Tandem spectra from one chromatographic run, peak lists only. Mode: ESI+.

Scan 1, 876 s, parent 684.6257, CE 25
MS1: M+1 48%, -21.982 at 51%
strong (>30%): 684.625

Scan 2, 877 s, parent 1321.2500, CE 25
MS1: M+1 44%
strong (>30%): 658.610 659.613 684.625 685.629

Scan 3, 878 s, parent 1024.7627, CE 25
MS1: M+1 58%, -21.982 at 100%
strong (>30%): 1024.761
weak (<5%): 862.716

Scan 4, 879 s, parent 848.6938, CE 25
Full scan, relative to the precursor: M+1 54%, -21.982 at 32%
strong (>30%): 848.692
weak (<5%): 184.073

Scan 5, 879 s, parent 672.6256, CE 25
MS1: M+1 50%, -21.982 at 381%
strong (>30%): 672.625

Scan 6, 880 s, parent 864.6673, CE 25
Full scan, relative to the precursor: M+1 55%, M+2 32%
strong (>30%): 864.668
weak (<5%): 86.097 146.981 164.008 184.073 216.748 659.614 681.620 750.564 805.610

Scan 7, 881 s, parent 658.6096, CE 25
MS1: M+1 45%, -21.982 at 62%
strong (>30%): 658.609

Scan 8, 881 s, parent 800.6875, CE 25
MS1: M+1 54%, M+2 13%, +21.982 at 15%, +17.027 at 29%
strong (>30%): 184.073
medium (5-30%): 800.688
weak (<5%): 86.097

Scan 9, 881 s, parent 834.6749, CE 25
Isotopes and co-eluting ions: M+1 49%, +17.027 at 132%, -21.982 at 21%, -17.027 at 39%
strong (>30%): 834.677
medium (5-30%): 184.073
weak (<5%): 86.097 120.966 146.982 164.008 185.076 186.078 652.602 747.490 791.591

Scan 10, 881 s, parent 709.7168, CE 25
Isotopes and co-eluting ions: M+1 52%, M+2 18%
strong (>30%): 250.252 264.268 495.265 496.268 551.326 552.331 608.395 618.618 664.456
medium (5-30%): 146.981 270.914 282.278 341.211 383.768 563.535 585.136 600.605 607.387

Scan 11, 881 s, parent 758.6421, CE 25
strong (>30%): 184.073
weak (<5%): 86.097 299.061 369.350

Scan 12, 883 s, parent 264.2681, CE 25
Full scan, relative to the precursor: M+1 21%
strong (>30%): 264.268
weak (<5%): 82.066

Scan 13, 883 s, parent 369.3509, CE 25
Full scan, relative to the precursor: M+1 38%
strong (>30%): 369.350
medium (5-30%): 81.070 95.086 97.101 109.101 121.101 123.117 135.117 147.117 149.132 161.132 175.148 215.179 243.210
weak (<5%): 83.086 85.101 90.977 107.085 111.117 119.085 133.101 137.132 163.147 189.164 201.163 203.179 213.887 217.195 219.210 229.195 233.225 257.226 259.241 273.257 287.273 327.076

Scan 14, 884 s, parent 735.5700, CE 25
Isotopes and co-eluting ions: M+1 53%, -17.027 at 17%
strong (>30%): 367.223 735.566
medium (5-30%): 184.073 349.213
weak (<5%): 185.076 363.180 369.352 370.354 377.270 689.501

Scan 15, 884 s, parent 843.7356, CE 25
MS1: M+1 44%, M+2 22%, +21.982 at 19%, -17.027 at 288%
strong (>30%): 184.073
weak (<5%): 86.097

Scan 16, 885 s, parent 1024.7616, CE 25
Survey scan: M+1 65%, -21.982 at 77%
strong (>30%): 1024.760
weak (<5%): 862.712

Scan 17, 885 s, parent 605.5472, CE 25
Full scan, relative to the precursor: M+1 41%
strong (>30%): 605.546
weak (<5%): 81.070 95.086 97.101 109.101 264.267 265.275

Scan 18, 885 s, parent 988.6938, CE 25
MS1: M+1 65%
strong (>30%): 146.982 737.640 861.633 920.706
medium (5-30%): 86.097 184.073 715.657
weak (<5%): 282.281

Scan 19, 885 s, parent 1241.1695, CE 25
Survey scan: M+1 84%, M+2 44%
strong (>30%): 658.610
weak (<5%): 146.981 605.542

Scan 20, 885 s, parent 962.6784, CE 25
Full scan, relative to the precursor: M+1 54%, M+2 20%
strong (>30%): 146.981 711.625 835.617 894.690
medium (5-30%): 86.097 184.073 689.642

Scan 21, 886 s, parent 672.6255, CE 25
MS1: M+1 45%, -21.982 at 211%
strong (>30%): 672.625

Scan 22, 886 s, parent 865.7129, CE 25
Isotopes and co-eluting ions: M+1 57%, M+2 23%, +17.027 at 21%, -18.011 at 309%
strong (>30%): 682.646 806.638 865.708
medium (5-30%): 86.095 146.982

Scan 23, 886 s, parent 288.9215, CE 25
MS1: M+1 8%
strong (>30%): 90.977 220.934

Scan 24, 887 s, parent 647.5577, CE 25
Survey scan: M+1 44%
strong (>30%): 647.557

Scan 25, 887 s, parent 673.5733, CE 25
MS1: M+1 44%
strong (>30%): 673.568
weak (<5%): 313.273

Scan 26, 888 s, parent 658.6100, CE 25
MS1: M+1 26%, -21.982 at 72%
strong (>30%): 658.609
weak (<5%): 89.060

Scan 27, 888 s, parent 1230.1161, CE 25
strong (>30%): 605.547 647.557

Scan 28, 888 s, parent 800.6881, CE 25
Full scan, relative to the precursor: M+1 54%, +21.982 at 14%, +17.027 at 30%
strong (>30%): 184.073
medium (5-30%): 800.685

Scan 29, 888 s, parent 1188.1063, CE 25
strong (>30%): 605.547

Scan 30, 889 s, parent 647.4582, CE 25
strong (>30%): 647.557

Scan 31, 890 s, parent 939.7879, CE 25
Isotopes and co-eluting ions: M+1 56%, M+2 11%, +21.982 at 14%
strong (>30%): 184.073
weak (<5%): 86.097

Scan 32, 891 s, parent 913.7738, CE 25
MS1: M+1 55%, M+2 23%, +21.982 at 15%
strong (>30%): 184.073
weak (<5%): 86.097

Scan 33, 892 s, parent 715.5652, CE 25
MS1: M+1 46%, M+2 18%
strong (>30%): 647.557
medium (5-30%): 90.977 363.287 389.196
weak (<5%): 81.070 83.086 95.086 97.102

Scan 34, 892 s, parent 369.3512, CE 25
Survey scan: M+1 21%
strong (>30%): 369.349
medium (5-30%): 81.070 83.086 85.101 95.086 97.101 109.101 123.117 135.117 147.117 149.132 161.132 175.148 215.179 243.210
weak (<5%): 107.086 111.117 119.086 121.101 133.101 137.132 151.148 163.148 187.148 189.163 201.164 203.179 217.195 229.196 233.228 247.243 257.226 259.240 273.258 287.273 327.080

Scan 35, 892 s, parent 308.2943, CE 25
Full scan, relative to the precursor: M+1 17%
strong (>30%): 308.294
weak (<5%): 90.977 204.087 285.027 290.178 290.212 291.195

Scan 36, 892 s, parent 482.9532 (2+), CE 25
strong (>30%): 140.143 482.953 825.762 826.765
weak (<5%): 426.392

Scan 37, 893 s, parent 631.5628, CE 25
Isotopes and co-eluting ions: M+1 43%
strong (>30%): 631.561
weak (<5%): 262.252 263.258 264.268 265.272 613.612

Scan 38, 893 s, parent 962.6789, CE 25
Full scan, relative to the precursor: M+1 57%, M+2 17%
strong (>30%): 146.981 711.625 779.706 835.617 894.690
medium (5-30%): 86.097 184.073 647.458 649.477 689.644 778.702 903.700
weak (<5%): 646.455 648.467 706.528

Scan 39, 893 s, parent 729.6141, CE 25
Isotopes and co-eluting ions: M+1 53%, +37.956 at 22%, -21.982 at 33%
strong (>30%): 729.614
weak (<5%): 146.981 184.073 255.211 339.291 340.292 447.359

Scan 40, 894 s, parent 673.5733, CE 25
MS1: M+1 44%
strong (>30%): 673.569
weak (<5%): 339.291 361.269 369.335

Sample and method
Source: Homo sapiens
MS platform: ABI Sciex 6600 TripleTOF
Material: Cultured cells
Genotype: wild type
Strain: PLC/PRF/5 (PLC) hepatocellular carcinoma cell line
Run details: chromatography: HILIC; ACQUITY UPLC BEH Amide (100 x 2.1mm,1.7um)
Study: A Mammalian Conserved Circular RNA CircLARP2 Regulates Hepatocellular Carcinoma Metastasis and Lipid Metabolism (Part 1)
